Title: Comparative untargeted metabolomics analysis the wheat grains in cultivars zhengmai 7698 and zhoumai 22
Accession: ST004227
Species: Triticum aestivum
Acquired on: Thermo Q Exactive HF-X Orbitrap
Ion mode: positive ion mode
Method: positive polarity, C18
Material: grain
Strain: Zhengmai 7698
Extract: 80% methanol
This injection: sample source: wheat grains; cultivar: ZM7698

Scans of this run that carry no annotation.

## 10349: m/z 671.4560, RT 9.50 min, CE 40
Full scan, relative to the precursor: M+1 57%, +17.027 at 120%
56.9655 = 8.8
86.0969 = 4.7
104.1071 = 5.2
300.9585 = 13.4
317.1785 = 100.0
318.1819 = 6.2
319.1943 = 29.2
335.1885 = 16.8
337.2059 = 22.5
393.2300 = 11.7

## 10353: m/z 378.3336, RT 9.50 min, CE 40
213.7568 = 100.0
300.9653 = 28.8
378.3287 = 70.1

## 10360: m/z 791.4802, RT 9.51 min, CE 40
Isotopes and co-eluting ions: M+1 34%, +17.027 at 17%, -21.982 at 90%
86.0969 = 7.3
124.9373 = 8.0
124.9993 = 4.6
176.9929 = 5.9
184.0733 = 24.9
195.0033 = 8.0
198.9744 = 100.0
213.9112 = 15.8
216.9852 = 5.0
300.9531 = 4.5
791.4780 = 43.1

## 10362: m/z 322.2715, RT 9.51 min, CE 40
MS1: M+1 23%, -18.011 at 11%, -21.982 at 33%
300.9589 = 1.8
322.2715 = 100.0

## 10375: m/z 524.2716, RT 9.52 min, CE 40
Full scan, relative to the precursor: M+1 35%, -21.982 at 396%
62.9824 = 7.5
86.0969 = 7.8
124.9376 = 32.9
124.9999 = 5.7
167.9796 = 37.2
184.0735 = 29.7
185.0770 = 10.7
185.9903 = 5.2
186.0779 = 7.5
463.2191 = 100.0
524.2719 = 93.6

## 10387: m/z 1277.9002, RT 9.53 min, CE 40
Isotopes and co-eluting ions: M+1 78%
98.9846 = 4.3
104.1072 = 14.9
124.9999 = 21.6
184.0732 = 100.0
496.3391 = 17.3
782.5685 = 27.2
1277.9053 = 9.3

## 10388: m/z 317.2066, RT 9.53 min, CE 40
56.9655 = 69.6
62.9823 = 7.2
71.9523 = 16.1
72.9601 = 6.8
84.9600 = 6.2
97.9678 = 11.6
105.0012 = 5.5
110.9756 = 37.5
119.0168 = 5.0
124.9914 = 4.7
128.9859 = 17.1
137.0275 = 4.3
143.0011 = 7.6
146.9963 = 4.5
151.0431 = 5.1
171.0335 = 6.4
185.0491 = 5.2
199.0642 = 4.4
227.0958 = 6.1
279.1262 = 6.2
300.9782 = 4.3
317.2061 = 100.0

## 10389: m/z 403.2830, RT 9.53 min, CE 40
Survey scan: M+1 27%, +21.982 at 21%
86.0970 = 14.7
90.9771 = 23.8
123.0440 = 7.1
124.9996 = 6.8
273.1797 = 4.3
300.9651 = 14.4
303.2164 = 8.9
321.2271 = 23.9
322.2292 = 7.6
339.2379 = 4.6
371.2555 = 100.0
372.2578 = 11.4
403.2773 = 22.1

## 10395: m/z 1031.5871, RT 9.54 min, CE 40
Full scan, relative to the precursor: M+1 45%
82.9480 = 8.8
213.9686 = 36.9
213.9946 = 100.0
300.9457 = 18.9
524.1204 = 8.2
963.5966 = 54.1

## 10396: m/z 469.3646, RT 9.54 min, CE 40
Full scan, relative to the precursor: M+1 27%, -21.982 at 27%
90.9770 = 4.3
115.9329 = 2.2
135.0033 = 4.4
189.0143 = 2.5
198.1239 = 2.7
218.0917 = 2.3
300.9753 = 11.0
329.1726 = 5.4
469.3637 = 100.0

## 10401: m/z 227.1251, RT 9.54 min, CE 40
90.9770 = 100.0
158.9641 = 19.6
227.1217 = 7.7

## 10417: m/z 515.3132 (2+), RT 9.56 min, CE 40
86.0969 = 17.5
104.1072 = 100.0
162.9468 = 4.4
180.9571 = 8.9
184.0731 = 5.8
198.9677 = 5.5
300.9585 = 4.8
478.3281 = 7.1
485.7766 = 6.9
515.3132 = 65.6
926.5209 = 4.8

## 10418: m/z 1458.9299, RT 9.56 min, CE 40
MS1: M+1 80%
104.1072 = 54.4
146.9817 = 14.2
313.2733 = 10.7
459.2476 = 35.5
518.3211 = 100.0
519.3255 = 4.8

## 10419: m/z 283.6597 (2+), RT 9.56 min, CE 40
56.9655 = 7.3
57.0707 = 7.4
86.0969 = 9.4
104.1073 = 19.9
112.9912 = 15.8
120.5192 = 9.0
129.5244 = 35.1
131.0016 = 8.0
138.5296 = 16.1
148.5321 = 33.0
157.5374 = 48.7
164.5452 = 7.7
180.9573 = 5.9
184.0734 = 26.5
240.0997 = 6.2
258.6417 = 9.6
267.6468 = 100.0
268.1487 = 26.4
276.6523 = 23.1
277.1541 = 6.8
283.6601 = 7.5
313.2046 = 7.0

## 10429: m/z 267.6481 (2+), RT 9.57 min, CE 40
56.9656 = 11.9
57.0706 = 16.2
69.0706 = 10.6
71.0862 = 10.0
83.0861 = 10.7
86.0969 = 15.3
104.1073 = 32.7
112.9913 = 26.4
120.5192 = 9.4
129.5244 = 58.2
131.0016 = 13.2
138.5296 = 31.9
148.5321 = 53.8
157.5375 = 100.0
164.5453 = 14.1
184.0735 = 45.6
213.3743 = 19.6
251.2367 = 9.3
258.6420 = 19.0
267.6470 = 77.4
276.6520 = 18.6
313.2051 = 9.4

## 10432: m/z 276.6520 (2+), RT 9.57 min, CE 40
62.4532 = 33.2
69.5687 = 16.0
86.6200 = 16.3
95.0866 = 18.4
104.1073 = 44.8
107.0854 = 17.6
112.9912 = 17.3
114.0917 = 16.1
147.4084 = 16.4
149.5487 = 32.7
150.0488 = 32.1
157.5381 = 35.6
178.4830 = 21.3
235.1712 = 19.3
264.9349 = 18.0
267.6466 = 46.7
300.9663 = 100.0
380.3522 = 16.7
397.4327 = 17.0
410.7867 = 16.1
415.1483 = 15.6
505.2079 = 18.8

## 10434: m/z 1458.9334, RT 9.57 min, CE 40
104.1073 = 47.8
146.9817 = 15.0
300.9597 = 4.5
313.2739 = 8.9
459.2478 = 39.5
518.3215 = 100.0
519.3234 = 4.4

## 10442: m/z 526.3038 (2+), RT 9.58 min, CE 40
86.0969 = 9.9
104.1072 = 100.0
180.9574 = 6.7
198.9682 = 5.3
203.0080 = 11.8
262.0817 = 6.1
577.1599 = 4.2
845.4006 = 21.8
846.4047 = 6.2
948.4980 = 4.8

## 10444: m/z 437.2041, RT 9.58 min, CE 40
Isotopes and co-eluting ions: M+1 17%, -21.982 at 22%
104.1070 = 0.6
124.9376 = 7.4
180.9639 = 1.0
300.9537 = 1.1
307.1875 = 1.1
310.1234 = 0.5
437.2022 = 100.0

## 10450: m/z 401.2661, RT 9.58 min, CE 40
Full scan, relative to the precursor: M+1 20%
300.9544 = 4.6
300.9961 = 0.8
401.2660 = 100.0

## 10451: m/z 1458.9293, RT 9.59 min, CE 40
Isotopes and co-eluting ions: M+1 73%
104.1072 = 45.1
146.9816 = 13.4
313.2735 = 8.8
459.2478 = 33.4
518.3212 = 100.0
519.3240 = 4.3

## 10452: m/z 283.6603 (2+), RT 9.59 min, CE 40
56.9655 = 7.4
57.0706 = 8.1
86.0969 = 8.2
104.1073 = 20.4
112.9912 = 15.0
120.5193 = 7.3
129.5244 = 33.1
131.0016 = 7.0
138.5296 = 15.2
148.5321 = 33.9
157.5374 = 44.1
164.5453 = 8.6
180.9573 = 5.0
184.0734 = 27.0
240.0994 = 5.3
258.6416 = 10.1
267.6468 = 100.0
268.1484 = 21.8
276.6522 = 23.3
277.1537 = 5.2
283.6602 = 7.0
313.2046 = 7.0

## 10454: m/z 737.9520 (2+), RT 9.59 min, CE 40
104.1073 = 61.3
109.1012 = 8.7
120.9662 = 90.8
124.9998 = 10.7
158.9965 = 7.3
164.0083 = 100.0
184.0733 = 60.4
293.0556 = 8.4
300.9768 = 9.0
319.1940 = 29.7
337.2051 = 18.5
437.2041 = 19.6
496.3396 = 24.3
499.1738 = 7.4
575.5020 = 16.5
597.4843 = 48.8
613.4794 = 17.2
635.1469 = 9.9
695.4614 = 62.8
717.3356 = 12.9
737.9531 = 60.1
814.5250 = 20.0

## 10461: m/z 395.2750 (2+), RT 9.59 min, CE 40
56.9656 = 6.8
86.0970 = 11.0
104.1074 = 19.0
112.9913 = 18.0
120.5194 = 9.3
129.5245 = 35.7
131.0018 = 7.6
138.5298 = 17.0
148.5323 = 39.1
157.5376 = 52.2
184.0736 = 31.7
240.0994 = 7.1
258.6420 = 10.3
267.6471 = 100.0
268.1489 = 25.0
276.6525 = 34.4
277.1538 = 6.8
283.6607 = 6.0
312.2211 = 9.3
313.2036 = 8.6
395.2746 = 23.6
478.3286 = 7.5

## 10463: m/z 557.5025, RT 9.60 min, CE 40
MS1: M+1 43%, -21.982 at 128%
104.1072 = 7.9
278.2459 = 13.2
300.9536 = 7.1
302.2455 = 100.0

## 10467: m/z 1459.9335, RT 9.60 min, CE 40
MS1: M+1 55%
104.1073 = 69.1
105.1105 = 5.3
146.9819 = 20.3
300.9644 = 8.7
313.2738 = 11.9
459.2482 = 37.4
460.2512 = 13.6
518.3216 = 100.0
519.3246 = 52.2

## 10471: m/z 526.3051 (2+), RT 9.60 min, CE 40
86.0969 = 10.4
104.1072 = 100.0
180.9573 = 6.2
198.9675 = 6.0
203.0079 = 11.7
262.0818 = 6.3
300.9568 = 4.3
577.1594 = 5.2
845.4003 = 20.1
846.4059 = 6.9
948.4980 = 4.8

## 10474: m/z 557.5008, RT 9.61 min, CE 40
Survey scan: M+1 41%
80.9483 = 4.2
104.1073 = 4.6
278.2455 = 14.0
300.9786 = 13.7
302.2455 = 100.0
303.2503 = 5.5

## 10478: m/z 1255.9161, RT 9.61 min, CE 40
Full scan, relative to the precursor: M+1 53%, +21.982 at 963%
104.1074 = 19.5
125.0000 = 21.3
184.0735 = 100.0
496.3397 = 18.5
760.5852 = 24.2
1255.9165 = 12.2

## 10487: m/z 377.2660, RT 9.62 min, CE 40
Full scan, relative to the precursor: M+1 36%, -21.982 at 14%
57.0704 = 0.8
69.0708 = 0.5
88.9529 = 1.5
154.9423 = 0.5
300.9689 = 1.7
317.2175 = 1.0
345.2122 = 1.6
377.2660 = 100.0

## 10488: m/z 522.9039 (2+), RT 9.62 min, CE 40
86.0970 = 14.9
104.1074 = 5.7
125.0000 = 11.6
148.5321 = 5.5
157.5376 = 8.1
184.0734 = 100.0
185.0771 = 4.8
267.6471 = 7.6
285.2585 = 4.3
395.2752 = 13.1
395.7766 = 4.0

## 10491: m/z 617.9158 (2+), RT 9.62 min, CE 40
91.0547 = 24.9
93.0704 = 64.5
95.0860 = 100.0
97.1017 = 25.1
105.0703 = 32.5
107.0859 = 44.0
109.1015 = 45.5
119.0857 = 36.3
121.1014 = 52.2
123.1170 = 24.4
131.0856 = 22.4
133.1013 = 28.3
135.1170 = 38.8
145.1013 = 22.8
147.1167 = 16.4
149.1327 = 23.8
261.2218 = 16.3
337.2733 = 16.2
525.4680 = 17.8
543.4797 = 16.5
599.5035 = 59.6
600.5084 = 18.7

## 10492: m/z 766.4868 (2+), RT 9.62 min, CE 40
146.9819 = 87.6
168.3052 = 4.1
184.0732 = 28.6
184.9079 = 4.6
190.5876 = 4.1
217.0144 = 6.7
217.0343 = 12.8
217.0541 = 11.7
217.0759 = 5.0
300.9635 = 26.6
459.2480 = 7.1
518.3217 = 14.2
561.4901 = 4.3
583.4696 = 40.1
707.4634 = 100.0
710.1893 = 5.1
1290.1318 = 4.6

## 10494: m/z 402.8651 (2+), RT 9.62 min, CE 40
147.6089 = 9.4
149.5489 = 5.1
156.6142 = 39.3
157.1159 = 5.1
165.6195 = 49.3
166.1211 = 6.8
174.6249 = 16.2
256.2634 = 4.0
275.2369 = 100.0
275.7386 = 31.2
284.2421 = 19.4
284.7441 = 5.7
291.2507 = 7.5
312.2212 = 5.5
371.2556 = 5.9
387.2866 = 8.0
402.8647 = 59.6

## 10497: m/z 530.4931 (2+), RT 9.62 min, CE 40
147.6087 = 7.6
156.6143 = 39.1
157.1160 = 4.4
165.6196 = 41.7
166.1212 = 4.4
174.6249 = 13.7
275.2369 = 94.8
275.7387 = 24.3
284.2425 = 19.0
284.7440 = 4.3
291.2504 = 5.2
312.2207 = 6.1
402.8650 = 100.0
403.3665 = 39.5

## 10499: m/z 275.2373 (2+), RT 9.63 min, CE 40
56.9655 = 7.2
57.0707 = 2.3
147.6088 = 7.7
156.6142 = 29.8
157.1154 = 3.0
163.6218 = 3.8
165.6194 = 57.3
166.1212 = 6.8
172.6272 = 7.9
174.6247 = 26.4
175.1259 = 3.0
181.6327 = 2.9
183.6299 = 3.3
256.2634 = 3.2
275.2368 = 100.0
284.2419 = 16.9
284.7438 = 4.9
291.2499 = 10.8
291.7514 = 3.1
295.7503 = 6.2
312.2212 = 5.7

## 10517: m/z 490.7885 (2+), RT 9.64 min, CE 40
69.0706 = 6.6
73.0291 = 8.0
81.0705 = 12.7
85.0290 = 12.1
91.0395 = 8.1
95.0861 = 11.4
97.0289 = 10.6
98.9757 = 16.6
110.9757 = 10.7
128.9862 = 5.3
158.9967 = 11.7
170.9967 = 14.4
219.0521 = 6.6
319.1944 = 74.0
320.1982 = 13.6
337.2050 = 45.8
337.2721 = 8.7
338.2090 = 9.9
350.1669 = 100.0
350.6686 = 42.4
351.1696 = 8.3
490.7886 = 98.1

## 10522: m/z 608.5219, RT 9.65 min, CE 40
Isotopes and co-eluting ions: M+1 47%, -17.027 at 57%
278.2455 = 14.2
300.9639 = 18.6
353.2198 = 5.9
353.2664 = 100.0
437.2009 = 12.4

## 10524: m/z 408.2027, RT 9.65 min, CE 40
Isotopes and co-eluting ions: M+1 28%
90.9772 = 6.5
152.9476 = 7.9
170.9581 = 5.7
278.2455 = 100.0
279.2491 = 8.7
300.9781 = 4.5

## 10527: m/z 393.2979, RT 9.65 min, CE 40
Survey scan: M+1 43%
64.9779 = 1.2
69.0703 = 0.8
81.0704 = 0.7
83.0864 = 0.5
175.9999 = 0.7
225.8750 = 0.6
230.7780 = 0.7
278.2460 = 0.8
279.2482 = 1.1
281.1730 = 1.2
300.9451 = 2.0
300.9867 = 0.9
319.1912 = 0.7
324.8921 = 0.8
393.2974 = 100.0

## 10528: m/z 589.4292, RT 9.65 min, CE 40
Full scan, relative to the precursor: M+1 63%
55.0546 = 1.1
57.0705 = 1.5
58.9655 = 0.6
67.0549 = 1.3
81.0703 = 1.8
86.0965 = 1.2
93.0705 = 0.8
95.0858 = 1.0
104.1072 = 1.9
161.1329 = 1.2
213.2599 = 0.9
259.2051 = 1.5
300.9694 = 2.5
313.2719 = 1.7
327.9062 = 0.7
360.3393 = 0.8
393.2088 = 0.9
521.1409 = 0.9
521.3272 = 2.2
589.4268 = 100.0

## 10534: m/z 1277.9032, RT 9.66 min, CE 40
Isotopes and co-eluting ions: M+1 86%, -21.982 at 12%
104.1073 = 15.3
124.9999 = 19.9
184.0733 = 100.0
496.3394 = 18.4
782.5686 = 27.7
1277.9028 = 9.8

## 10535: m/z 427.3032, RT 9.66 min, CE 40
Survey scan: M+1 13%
69.0703 = 0.6
97.0648 = 0.8
109.0648 = 0.9
109.1010 = 0.5
300.9746 = 1.0
427.3030 = 100.0

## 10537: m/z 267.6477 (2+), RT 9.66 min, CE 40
56.9655 = 14.5
57.0706 = 17.1
71.0862 = 8.3
86.0969 = 17.2
104.1073 = 39.4
112.9913 = 28.5
120.5193 = 13.4
124.9999 = 8.6
129.5244 = 68.7
131.0015 = 18.5
138.5296 = 34.3
148.5320 = 66.3
157.5375 = 100.0
164.5453 = 18.5
180.9574 = 10.0
184.0733 = 53.7
210.9680 = 8.7
240.0992 = 9.9
258.6413 = 17.3
267.6469 = 80.1
276.6523 = 17.4
313.2052 = 13.4

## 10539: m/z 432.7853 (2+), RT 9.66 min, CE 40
86.0969 = 13.8
104.1073 = 23.7
112.9913 = 14.8
120.5191 = 7.5
124.9999 = 6.9
129.5245 = 27.9
131.0016 = 8.2
138.5296 = 14.8
148.5320 = 34.6
157.5375 = 51.0
184.0735 = 32.9
214.2742 = 7.0
240.0991 = 8.9
256.2632 = 12.6
267.6474 = 24.7
276.6519 = 11.5
295.1951 = 6.7
313.2047 = 30.2
313.2695 = 7.5
331.2163 = 9.3
432.7855 = 100.0
478.3288 = 21.2

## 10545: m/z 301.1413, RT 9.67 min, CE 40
245.0792 = 1.3
301.1407 = 100.0

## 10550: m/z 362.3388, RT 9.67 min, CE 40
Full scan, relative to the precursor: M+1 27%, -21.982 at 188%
90.9771 = 100.0
158.9642 = 49.9
215.0867 = 4.0
226.9516 = 38.7
362.3394 = 91.8

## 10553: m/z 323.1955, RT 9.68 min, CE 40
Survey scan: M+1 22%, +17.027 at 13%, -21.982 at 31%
275.2375 = 1.3
275.7393 = 0.6
300.9448 = 0.6
300.9852 = 0.6
310.2055 = 0.6
323.1956 = 100.0

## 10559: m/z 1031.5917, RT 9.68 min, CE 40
79.8657 = 5.5
80.8021 = 5.0
144.2223 = 5.3
161.5633 = 5.8
213.5390 = 11.6
213.5641 = 100.0
251.8975 = 6.6
300.9495 = 22.3
341.4297 = 5.5
964.5986 = 41.3

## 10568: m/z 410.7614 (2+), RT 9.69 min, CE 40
67.0549 = 6.7
71.0735 = 7.0
81.0707 = 6.4
86.0969 = 40.1
95.0858 = 6.8
124.9999 = 14.3
163.0154 = 17.2
184.0737 = 9.7
214.4873 = 10.6
267.6472 = 8.3
317.1783 = 5.8
319.1943 = 100.0
320.1979 = 15.0
321.2101 = 6.2
337.2048 = 70.7
338.2091 = 10.9
339.2208 = 7.4
351.2210 = 9.0
395.2761 = 9.2
502.3290 = 79.2
503.3322 = 16.9
504.3419 = 9.9

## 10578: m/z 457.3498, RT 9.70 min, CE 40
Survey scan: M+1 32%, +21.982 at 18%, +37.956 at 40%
95.0859 = 0.6
261.1323 = 0.6
300.9503 = 2.4
300.9932 = 0.5
457.3499 = 100.0

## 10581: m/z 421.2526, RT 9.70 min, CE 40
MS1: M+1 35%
80.9484 = 13.8
90.9771 = 100.0
95.0860 = 4.8
158.9644 = 5.4
216.9232 = 13.2
226.9528 = 8.2
300.9555 = 16.6
353.2663 = 54.0
354.2703 = 6.6
407.2802 = 7.4

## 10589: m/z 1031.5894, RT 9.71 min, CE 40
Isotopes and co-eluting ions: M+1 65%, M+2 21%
105.8883 = 10.0
107.9286 = 8.5
129.8518 = 6.8
300.9762 = 23.3
365.2585 = 8.3
521.3018 = 13.5
683.3629 = 19.0
963.5975 = 100.0

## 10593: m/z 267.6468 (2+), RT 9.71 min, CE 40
56.9655 = 13.3
57.0706 = 16.3
71.0859 = 9.0
86.0969 = 16.0
104.1074 = 37.5
112.9911 = 28.3
120.5190 = 13.1
124.9998 = 11.0
129.5243 = 66.2
131.0016 = 16.0
138.5295 = 35.2
148.5320 = 58.3
157.5374 = 100.0
164.5453 = 21.6
166.5428 = 8.7
184.0735 = 47.8
214.9930 = 25.0
240.0995 = 8.8
258.6416 = 16.6
267.6469 = 86.5
276.6526 = 19.5
313.2043 = 13.7

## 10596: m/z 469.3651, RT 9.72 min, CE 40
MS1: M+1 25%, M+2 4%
232.9272 = 0.5
300.9541 = 1.6
329.1735 = 0.8
469.3672 = 100.0

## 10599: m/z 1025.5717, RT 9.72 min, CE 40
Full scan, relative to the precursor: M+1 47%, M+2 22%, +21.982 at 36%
98.9755 = 28.4
110.9756 = 10.2
112.9914 = 15.9
131.0018 = 15.1
158.9968 = 20.3
170.9966 = 17.6
261.0283 = 13.0
279.0403 = 10.5
293.0541 = 24.9
300.9600 = 44.0
319.1942 = 83.1
321.0495 = 16.0
337.2043 = 54.4
361.2049 = 15.0
437.0981 = 14.2
455.1044 = 11.3
523.2561 = 20.5
555.2828 = 10.0
699.3185 = 13.7
709.2834 = 10.2
717.3359 = 100.0
979.5609 = 31.5

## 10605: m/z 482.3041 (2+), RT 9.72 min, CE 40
67.0549 = 39.7
69.0706 = 20.6
81.0705 = 37.3
95.0859 = 30.5
97.0290 = 16.8
143.0191 = 28.2
155.0190 = 48.4
173.0296 = 29.9
184.0728 = 16.1
185.0303 = 17.1
211.0647 = 20.1
213.8910 = 23.9
227.1163 = 22.2
245.0513 = 18.6
303.2168 = 40.3
321.2274 = 100.0
322.2290 = 23.2
337.2737 = 42.6
342.1783 = 83.3
342.6786 = 32.7
351.1844 = 21.9
599.5047 = 17.6

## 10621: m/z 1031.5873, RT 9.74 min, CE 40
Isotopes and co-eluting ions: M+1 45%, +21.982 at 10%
186.8815 = 11.0
300.9783 = 42.7
521.3053 = 13.8
622.3149 = 8.8
678.1065 = 9.2
683.3583 = 25.2
709.8959 = 19.2
814.5788 = 9.6
963.6031 = 100.0

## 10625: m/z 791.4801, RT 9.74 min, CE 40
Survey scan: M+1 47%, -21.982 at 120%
86.0968 = 6.9
124.9376 = 7.6
124.9999 = 6.2
176.9929 = 6.7
184.0733 = 35.9
185.0775 = 5.8
198.9742 = 100.0
216.9853 = 5.5
217.8732 = 5.8
461.2056 = 4.7
791.4785 = 45.1

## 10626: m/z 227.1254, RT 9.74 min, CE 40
90.9770 = 100.0
158.9641 = 17.7

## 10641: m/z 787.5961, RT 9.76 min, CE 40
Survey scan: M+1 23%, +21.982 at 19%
60.0815 = 4.9
86.0970 = 24.4
87.1001 = 5.3
125.0000 = 19.9
184.0734 = 100.0
185.0770 = 24.8
186.0779 = 15.1
787.5959 = 4.0

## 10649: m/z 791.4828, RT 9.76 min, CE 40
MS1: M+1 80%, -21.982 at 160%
86.0970 = 7.4
124.9375 = 9.9
125.0000 = 6.2
176.9924 = 5.2
184.0733 = 31.5
185.0769 = 5.2
198.9743 = 100.0
216.9846 = 5.2
300.9465 = 4.3
791.4795 = 53.3

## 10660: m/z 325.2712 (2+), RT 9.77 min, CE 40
56.9656 = 57.5
57.0707 = 63.8
62.0608 = 58.9
69.0706 = 20.1
71.0862 = 40.3
81.0704 = 20.3
83.0861 = 22.6
85.1018 = 19.8
95.0860 = 31.0
112.9912 = 20.0
131.0017 = 91.7
149.0122 = 100.0
206.6406 = 69.1
282.2794 = 34.6
293.1789 = 24.8
311.1892 = 41.5
313.2049 = 84.6
320.2261 = 25.7
325.2714 = 85.4
331.2157 = 22.6
338.2366 = 88.0
412.2734 = 33.9
